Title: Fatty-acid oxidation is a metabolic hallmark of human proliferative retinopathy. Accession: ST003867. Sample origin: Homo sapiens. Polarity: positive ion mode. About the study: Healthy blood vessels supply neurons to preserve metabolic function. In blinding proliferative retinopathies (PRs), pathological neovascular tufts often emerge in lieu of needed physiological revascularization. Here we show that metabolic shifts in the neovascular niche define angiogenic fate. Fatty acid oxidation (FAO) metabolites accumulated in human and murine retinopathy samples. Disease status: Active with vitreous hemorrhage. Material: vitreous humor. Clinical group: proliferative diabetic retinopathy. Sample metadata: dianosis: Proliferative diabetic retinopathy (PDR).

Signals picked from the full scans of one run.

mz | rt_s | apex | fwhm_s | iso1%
142.991 | 354 | 1.1e5 | 5 | -
250.180 | 354 | 1.1e5 | 3 | -
490.817 | 354 | 9.5e4 | 5 | -
138.995 | 354 | 1.5e6 | 4 | 4
170.092 | 354 | 1.1e6 | 4 | 6
113.964 | 354 | 9.9e5 | 4 | -
159.969 | 354 | 8.2e5 | 3 | -
180.990 | 354 | 6.2e5 | 4 | -
154.990 | 354 | 6.2e5 | 4 | -
287.889 | 354 | 3.8e5 | 2 | -
181.988 | 354 | 3.7e5 | 4 | 19
186.981 | 354 | 3.7e5 | 4 | -
111.020 | 354 | 3.5e5 | 4 | -
139.963 | 354 | 3.4e5 | 6 | -
258.279 | 354 | 3.4e5 | 4 | 17
97.969 | 354 | 3.2e5 | 4 | -
328.915 | 354 | 2.4e5 | 2 | -
224.012 | 354 | 2.4e5 | 4 | -
110.522 | 354 | 1.9e5 | 4 | -
89.507 | 354 | 1.6e5 | 5 | -
142.962 | 354 | 1.6e5 | 5 | -
112.018 | 354 | 1.4e5 | 5 | -
557.413 | 354 | 1.4e5 | 13 | 62
244.206 | 354 | 1.2e5 | 4 | -
318.887 | 354 | 1.0e5 | 4 | -
142.959 | 354 | 1.0e5 | 5 | -
99.014 | 354 | 1.0e5 | 3 | -
145.954 | 354 | 9.8e4 | 8 | -
372.243 | 355 | 2.8e5 | 4 | 26
242.284 | 355 | 1.9e5 | 13 | 18
344.212 | 355 | 1.0e5 | 4 | -
232.206 | 355 | 9.9e4 | 3 | -
312.362 | 355 | 6.8e5 | 4 | 25
266.075 | 355 | 4.5e5 | 5 | 13
430.389 | 355 | 4.2e5 | 4 | 30
358.228 | 355 | 2.7e5 | 3 | 27
233.190 | 355 | 2.7e5 | 4 | -
186.221 | 356 | 5.5e5 | 17 | 12
200.237 | 356 | 4.4e5 | 4 | 12
272.258 | 356 | 2.3e5 | 3 | 17
318.300 | 356 | 1.4e5 | 6 | -
245.186 | 356 | 4.5e5 | 5 | -
527.849 | 356 | 2.7e5 | 2 | -
264.232 | 356 | 2.0e5 | 3 | -
244.263 | 356 | 1.5e5 | 5 | 23
428.373 | 356 | 1.1e5 | 4 | -
244.093 | 357 | 5.8e5 | 4 | 11
304.300 | 357 | 2.4e5 | 4 | 23
340.259 | 357 | 1.8e5 | 4 | -
89.034 | 357 | 1.3e5 | 4 | -
127.039 | 357 | 1.1e5 | 8 | -
228.232 | 357 | 7.1e5 | 5 | 14
160.097 | 357 | 1.2e5 | 7 | -
287.889 | 358 | 2.6e5 | 2 | -
146.081 | 358 | 2.1e5 | 9 | -
371.227 | 358 | 1.3e5 | 5 | -
354.932 | 358 | 9.3e4 | 3 | -
388.254 | 358 | 7.4e5 | 5 | 15
230.140 | 358 | 6.3e5 | 85 | -
402.358 | 358 | 3.2e5 | 4 | 26
85.028 | 358 | 1.1e5 | 8 | -
230.248 | 359 | 1.1e6 | 4 | 14
284.331 | 359 | 3.6e5 | 4 | 20
167.013 | 359 | 1.3e5 | 58 | -
212.118 | 359 | 1.1e5 | 4 | -
231.170 | 359 | 1.2e6 | 4 | 10
293.063 | 359 | 2.5e5 | 5 | 12
125.986 | 359 | 1.9e5 | 38 | -
593.442 | 359 | 1.6e5 | 4 | 63
153.058 | 359 | 1.4e5 | 4 | -
300.165 | 360 | 1.5e5 | 5 | -
165.113 | 360 | 6.0e5 | 46 | -
288.290 | 360 | 4.3e5 | 5 | 16
152.043 | 360 | 2.7e5 | 4 | -
80.948 | 360 | 1.4e5 | 5 | -
185.103 | 360 | 1.4e5 | 4 | -
290.269 | 361 | 4.0e5 | 4 | 17
214.084 | 361 | 1.5e5 | 10 | -
278.248 | 361 | 1.2e6 | 3 | 17
219.174 | 361 | 3.3e5 | 4 | 18
122.096 | 361 | 2.6e5 | 55 | -
339.207 | 362 | 8.9e5 | 3 | 20
217.154 | 363 | 1.5e6 | 4 | 10
169.986 | 363 | 9.0e5 | 2 | -
263.074 | 363 | 5.6e5 | 6 | 8
221.045 | 363 | 7.9e5 | 5 | 6
244.227 | 363 | 1.2e5 | 5 | -
316.982 | 364 | 1.4e5 | 7 | -
302.215 | 364 | 9.4e4 | 3 | -
188.152 | 364 | 4.4e5 | 4 | 10
294.243 | 364 | 2.0e5 | 3 | 19
579.426 | 364 | 1.7e5 | 15 | 62
200.201 | 364 | 1.5e5 | 4 | -
128.131 | 364 | 1.2e5 | 3 | -
295.000 | 364 | 9.6e4 | 6 | -
148.004 | 365 | 9.0e5 | 6 | -
199.063 | 365 | 6.3e5 | 4 | 8
398.033 | 365 | 2.7e5 | 4 | -
420.015 | 365 | 2.7e5 | 5 | -
523.048 | 365 | 2.7e5 | 4 | -
112.050 | 365 | 2.2e5 | 4 | -
273.018 | 365 | 2.0e5 | 4 | -
441.997 | 365 | 1.1e5 | 5 | -
343.063 | 365 | 1.1e5 | 6 | -
173.081 | 365 | 9.9e4 | 12 | -
108.011 | 365 | 6.3e5 | 5 | -
251.037 | 365 | 3.5e5 | 4 | -
258.109 | 365 | 2.1e5 | 4 | -
326.938 | 365 | 1.1e5 | 6 | -
127.019 | 365 | 9.8e4 | 5 | -
451.953 | 365 | 9.3e4 | 5 | -
220.968 | 366 | 5.9e5 | 5 | -
295.151 | 366 | 4.3e5 | 4 | 15
172.956 | 366 | 4.0e5 | 2 | -
167.048 | 366 | 2.3e5 | 4 | -
261.994 | 366 | 1.7e5 | 5 | -
186.981 | 366 | 1.6e5 | 3 | -
162.040 | 366 | 1.3e5 | 4 | -
261.971 | 366 | 1.1e5 | 7 | -
773.077 | 366 | 2.2e5 | 3 | -
127.021 | 366 | 1.9e5 | 5 | -
429.970 | 366 | 1.5e5 | 4 | -
795.059 | 366 | 1.1e5 | 3 | -
182.190 | 367 | 5.3e5 | 3 | 12
103.956 | 367 | 2.8e5 | 13 | -
327.207 | 367 | 1.8e5 | 3 | -
280.090 | 367 | 1.5e5 | 5 | -
615.455 | 367 | 1.3e5 | 5 | 63
381.079 | 367 | 2.5e5 | 5 | 18
157.170 | 367 | 1.4e5 | 5 | -
360.150 | 367 | 1.4e5 | 9 | -
409.078 | 367 | 9.8e4 | 3 | -
601.941 | 368 | 1.1e5 | 14 | -
98.512 | 368 | 9.0e5 | 2 | -
110.020 | 368 | 9.0e5 | 2 | -
228.269 | 368 | 5.8e5 | 3 | 15
184.985 | 368 | 5.2e5 | 2 | -
131.156 | 368 | 4.3e5 | 4 | -
113.964 | 368 | 4.2e5 | 2 | -
180.990 | 368 | 3.4e5 | 2 | -
139.988 | 368 | 2.3e5 | 3 | -
186.981 | 368 | 2.2e5 | 3 | -
140.996 | 368 | 2.0e5 | 3 | -
97.969 | 368 | 1.6e5 | 3 | -
325.113 | 368 | 1.4e5 | 8 | -
214.084 | 368 | 1.3e5 | 15 | -
89.507 | 368 | 1.3e5 | 3 | -
183.986 | 368 | 1.1e5 | 2 | -
300.290 | 369 | 2.2e5 | 4 | -
230.211 | 369 | 5.6e5 | 4 | 15
467.137 | 369 | 1.2e5 | 7 | -
184.170 | 369 | 1.2e5 | 4 | -
305.084 | 369 | 1.0e5 | 3 | -
215.139 | 370 | 1.7e5 | 5 | -
413.266 | 370 | 9.2e4 | 8 | -
244.079 | 370 | 2.6e5 | 6 | -
205.068 | 370 | 2.3e5 | 11 | -
601.440 | 370 | 2.1e5 | 12 | 19
96.044 | 370 | 1.4e5 | 5 | -
364.121 | 371 | 8.9e5 | 2 | -
342.140 | 371 | 1.7e5 | 2 | -
162.076 | 371 | 1.4e5 | 3 | -
202.069 | 371 | 1.4e5 | 3 | -
113.964 | 371 | 1.6e6 | 2 | -
98.512 | 371 | 1.4e6 | 2 | -
154.990 | 371 | 1.2e6 | 2 | -
159.969 | 371 | 1.2e6 | 2 | -
223.988 | 371 | 1.2e6 | 2 | 5
180.990 | 371 | 9.3e5 | 2 | -
139.988 | 371 | 9.1e5 | 2 | -
131.930 | 371 | 5.6e5 | 2 | -
97.969 | 371 | 5.4e5 | 2 | -
174.953 | 371 | 5.2e5 | 2 | -
186.981 | 371 | 5.1e5 | 2 | -
139.963 | 371 | 4.8e5 | 2 | -
143.959 | 371 | 4.1e5 | 2 | -
140.996 | 371 | 3.9e5 | 2 | -
181.988 | 371 | 3.6e5 | 2 | -
141.983 | 371 | 3.6e5 | 5 | -
140.962 | 371 | 3.2e5 | 2 | -
111.020 | 371 | 3.0e5 | 3 | -
183.986 | 371 | 3.0e5 | 2 | -
224.012 | 371 | 2.6e5 | 2 | -
142.962 | 371 | 2.4e5 | 2 | -
213.983 | 371 | 2.2e5 | 2 | -
142.991 | 371 | 1.5e5 | 3 | -
133.927 | 371 | 1.5e5 | 2 | -
354.932 | 371 | 1.4e5 | 2 | -
137.000 | 371 | 1.4e5 | 4 | -
174.957 | 371 | 1.4e5 | 3 | -
195.993 | 371 | 1.1e5 | 3 | -
224.988 | 371 | 9.9e4 | 3 | -
299.306 | 372 | 1.4e5 | 4 | -
246.095 | 372 | 4.7e5 | 6 | 10
187.999 | 372 | 1.1e5 | 20 | -
86.060 | 373 | 1.5e6 | 4 | 4
150.058 | 373 | 1.4e6 | 4 | 4
127.073 | 373 | 3.0e5 | 4 | -
189.123 | 373 | 2.1e5 | 4 | -
158.190 | 373 | 1.6e5 | 4 | -
132.048 | 373 | 1.4e5 | 5 | -
172.040 | 373 | 1.1e5 | 4 | -
245.074 | 374 | 1.3e6 | 4 | 8
373.160 | 374 | 4.2e5 | 2 | 16
364.121 | 374 | 3.7e5 | 3 | -
80.948 | 374 | 2.1e5 | 7 | -
87.055 | 374 | 7.1e5 | 34 | -
123.964 | 374 | 2.0e5 | 10 | -
327.207 | 374 | 2.0e5 | 3 | 23
103.956 | 375 | 6.8e5 | 9 | -
121.966 | 375 | 5.4e5 | 7 | -
184.985 | 375 | 4.7e5 | 2 | -
105.954 | 375 | 3.2e5 | 10 | -
295.151 | 375 | 5.3e5 | 4 | 12
267.170 | 375 | 2.7e5 | 3 | -
162.041 | 375 | 1.3e5 | 5 | -
637.468 | 375 | 1.2e5 | 5 | 81
201.123 | 375 | 9.5e4 | 7 | -
138.995 | 376 | 1.2e6 | 3 | -
113.964 | 376 | 9.0e5 | 3 | -
159.969 | 376 | 7.3e5 | 3 | -
154.990 | 376 | 4.6e5 | 3 | -
432.280 | 376 | 4.5e5 | 5 | 20
139.988 | 376 | 4.2e5 | 2 | -
183.988 | 376 | 4.1e5 | 3 | -
186.981 | 376 | 3.1e5 | 3 | -
97.969 | 376 | 3.0e5 | 3 | -
140.996 | 376 | 2.4e5 | 3 | -
181.988 | 376 | 2.0e5 | 3 | -
183.986 | 376 | 1.5e5 | 3 | -
174.953 | 376 | 1.5e5 | 3 | -
213.959 | 376 | 1.4e5 | 3 | -
140.962 | 376 | 1.4e5 | 3 | -
272.258 | 376 | 2.5e5 | 4 | 21
112.050 | 377 | 1.2e6 | 3 | 4
134.032 | 377 | 7.6e5 | 3 | -
144.175 | 377 | 9.3e4 | 4 | -
125.986 | 377 | 2.1e5 | 39 | -
184.985 | 378 | 7.0e5 | 2 | -
271.274 | 378 | 3.3e5 | 4 | 16
341.352 | 378 | 1.9e5 | 4 | 26
205.050 | 378 | 1.6e5 | 4 | -
267.077 | 378 | 1.3e5 | 3 | -
623.954 | 378 | 9.3e4 | 10 | 68
214.095 | 379 | 1.3e5 | 25 | -
257.162 | 379 | 9.4e4 | 4 | -
98.512 | 379 | 1.6e6 | 2 | -
159.969 | 379 | 1.4e6 | 2 | -
236.177 | 379 | 9.1e5 | 3 | 17
180.990 | 379 | 9.0e5 | 3 | -
154.990 | 379 | 8.3e5 | 2 | -
97.969 | 379 | 7.1e5 | 2 | -
139.988 | 379 | 6.1e5 | 2 | -
139.963 | 379 | 6.0e5 | 2 | -
86.096 | 379 | 5.7e5 | 3 | -
186.981 | 379 | 5.2e5 | 2 | -
143.959 | 379 | 3.5e5 | 3 | -
224.011 | 379 | 3.4e5 | 3 | -
140.996 | 379 | 3.3e5 | 3 | -
181.988 | 379 | 3.3e5 | 2 | -
140.962 | 379 | 3.0e5 | 2 | -
142.962 | 379 | 2.9e5 | 3 | -
183.986 | 379 | 2.9e5 | 3 | -
235.591 | 379 | 2.8e5 | 4 | 16
141.983 | 379 | 2.3e5 | 2 | -
111.020 | 379 | 2.3e5 | 3 | -
89.507 | 379 | 1.8e5 | 3 | -
234.773 | 379 | 1.8e5 | 4 | -
142.959 | 379 | 1.7e5 | 4 | -
131.930 | 379 | 1.5e5 | 4 | -
145.954 | 379 | 1.4e5 | 4 | -
109.022 | 379 | 1.2e5 | 2 | -
110.522 | 379 | 1.2e5 | 3 | -
86.096 | 379 | 1.0e5 | 2 | -
129.959 | 379 | 1.0e5 | 4 | -
97.514 | 379 | 9.7e4 | 4 | -
86.095 | 380 | 1.4e5 | 3 | -
173.081 | 380 | 1.1e5 | 15 | -
158.961 | 380 | 9.6e4 | 3 | -
130.966 | 380 | 9.5e4 | 4 | -
195.102 | 380 | 1.4e5 | 24 | -
305.158 | 381 | 3.8e5 | 28 | -
623.453 | 381 | 1.9e5 | 8 | -
205.079 | 381 | 1.7e5 | 28 | -
154.072 | 381 | 3.2e5 | 4 | -
97.969 | 382 | 2.5e5 | 4 | -
295.151 | 382 | 1.9e5 | 4 | -
206.046 | 382 | 1.0e5 | 4 | -
659.481 | 382 | 9.5e4 | 4 | 75
165.113 | 383 | 5.6e5 | 14 | -
113.964 | 383 | 6.6e5 | 4 | -
184.985 | 383 | 4.1e5 | 5 | -
172.956 | 383 | 3.9e5 | 2 | -
183.988 | 383 | 3.0e5 | 4 | -
139.963 | 383 | 2.0e5 | 6 | -
126.066 | 383 | 1.3e5 | 4 | -
183.986 | 383 | 1.2e5 | 6 | -
146.154 | 384 | 1.2e5 | 4 | -
157.134 | 384 | 1.1e5 | 30 | -
122.032 | 385 | 5.3e5 | 4 | -
293.084 | 385 | 1.2e5 | 7 | -
100.050 | 386 | 8.9e5 | 4 | -
214.084 | 386 | 1.1e5 | 10 | -
138.995 | 386 | 7.4e5 | 2 | -
110.020 | 386 | 5.6e5 | 3 | -
159.969 | 386 | 4.9e5 | 3 | -
98.512 | 386 | 4.0e5 | 3 | -
180.990 | 386 | 3.3e5 | 3 | -
142.123 | 386 | 3.3e5 | 48 | -
154.990 | 386 | 2.9e5 | 2 | -
224.012 | 386 | 2.1e5 | 3 | -
139.988 | 386 | 2.1e5 | 2 | -
645.466 | 387 | 1.3e5 | 8 | 84
250.178 | 388 | 4.3e5 | 24 | 14
111.092 | 388 | 1.0e5 | 21 | -
254.139 | 388 | 1.9e5 | 4 | -
364.121 | 389 | 6.5e5 | 4 | 10
184.144 | 389 | 1.2e5 | 10 | -
523.855 | 389 | 1.0e5 | 4 | 39
257.176 | 389 | 9.4e4 | 18 | -
214.085 | 389 | 9.8e4 | 5 | -
217.107 | 390 | 5.8e5 | 4 | -
373.160 | 390 | 5.1e5 | 2 | -
152.071 | 390 | 4.2e5 | 3 | -
246.108 | 390 | 4.1e5 | 2 | -
203.052 | 390 | 3.9e5 | 3 | -
80.948 | 390 | 2.8e5 | 5 | -
150.091 | 390 | 2.7e5 | 3 | -
130.050 | 390 | 2.0e5 | 3 | -
98.512 | 390 | 2.0e5 | 2 | -
285.290 | 390 | 1.9e5 | 4 | 20
168.102 | 390 | 1.7e5 | 3 | -
162.076 | 390 | 1.6e5 | 3 | -
147.076 | 390 | 1.5e5 | 3 | -
245.074 | 390 | 1.4e5 | 3 | -
186.981 | 390 | 9.8e4 | 3 | -
82.945 | 390 | 9.6e4 | 6 | -
153.066 | 390 | 9.5e4 | 4 | -
227.175 | 390 | 8.9e5 | 4 | 24
385.379 | 390 | 7.4e5 | 4 | 25
136.048 | 390 | 4.7e5 | 2 | -
268.090 | 391 | 1.6e5 | 4 | -
498.401 | 391 | 1.1e5 | 4 | 38
115.069 | 391 | 9.6e5 | 2 | -
475.325 | 391 | 4.8e5 | 5 | 23
138.091 | 391 | 3.7e5 | 5 | -
90.977 | 391 | 1.1e5 | 3 | -
476.306 | 392 | 3.0e5 | 4 | 18
217.014 | 392 | 2.6e5 | 3 | -
219.013 | 392 | 1.1e5 | 3 | -
125.090 | 392 | 1.7e5 | 43 | -
120.065 | 392 | 1.4e5 | 8 | -
214.084 | 392 | 1.1e5 | 7 | -
144.138 | 392 | 1.1e5 | 4 | -
151.096 | 392 | 1.1e5 | 6 | -
83.085 | 392 | 9.5e4 | 18 | -
156.138 | 393 | 2.7e5 | 4 | -
100.112 | 393 | 6.2e5 | 16 | -
667.478 | 393 | 1.4e5 | 5 | 69
137.045 | 394 | 6.4e5 | 5 | -
177.075 | 394 | 5.4e5 | 3 | -
250.104 | 394 | 3.6e5 | 4 | -
158.117 | 394 | 1.7e5 | 4 | -
116.107 | 394 | 1.7e5 | 43 | -
217.107 | 396 | 7.3e5 | 4 | -
152.022 | 396 | 6.4e5 | 5 | -
228.122 | 396 | 4.6e5 | 4 | -
146.154 | 396 | 3.2e5 | 3 | -
292.048 | 396 | 1.8e5 | 3 | -
138.052 | 396 | 1.7e5 | 3 | -
249.061 | 396 | 5.0e5 | 5 | -
113.477 | 396 | 2.6e5 | 4 | -
766.573 | 396 | 2.1e5 | 5 | 42
146.060 | 396 | 1.8e5 | 4 | -
392.288 | 396 | 1.4e5 | 13 | -
794.605 | 397 | 4.5e5 | 4 | 65
114.660 | 397 | 1.6e5 | 4 | -
152.071 | 397 | 2.9e5 | 4 | -
357.347 | 397 | 2.1e5 | 3 | -
300.202 | 397 | 1.5e5 | 42 | -
111.092 | 397 | 1.1e5 | 13 | -
427.390 | 397 | 1.1e5 | 2 | -
796.622 | 398 | 3.0e5 | 4 | 55
136.112 | 398 | 2.4e5 | 3 | -
113.060 | 398 | 1.4e5 | 43 | -
792.589 | 398 | 1.1e5 | 3 | -
344.228 | 398 | 1.1e5 | 42 | -
80.948 | 398 | 2.7e5 | 4 | -
120.065 | 398 | 1.8e5 | 17 | -
267.112 | 399 | 2.6e5 | 5 | -
246.108 | 399 | 1.2e5 | 2 | -
219.098 | 399 | 9.3e4 | 6 | -
768.590 | 399 | 3.4e5 | 4 | 42
268.090 | 399 | 1.0e5 | 5 | -
144.982 | 400 | 1.2e6 | 14 | 5
79.021 | 400 | 1.3e5 | 42 | -
215.089 | 400 | 9.3e4 | 39 | -
744.590 | 400 | 2.0e5 | 4 | 48
742.575 | 400 | 1.3e5 | 4 | 60
209.092 | 401 | 6.4e5 | 2 | -
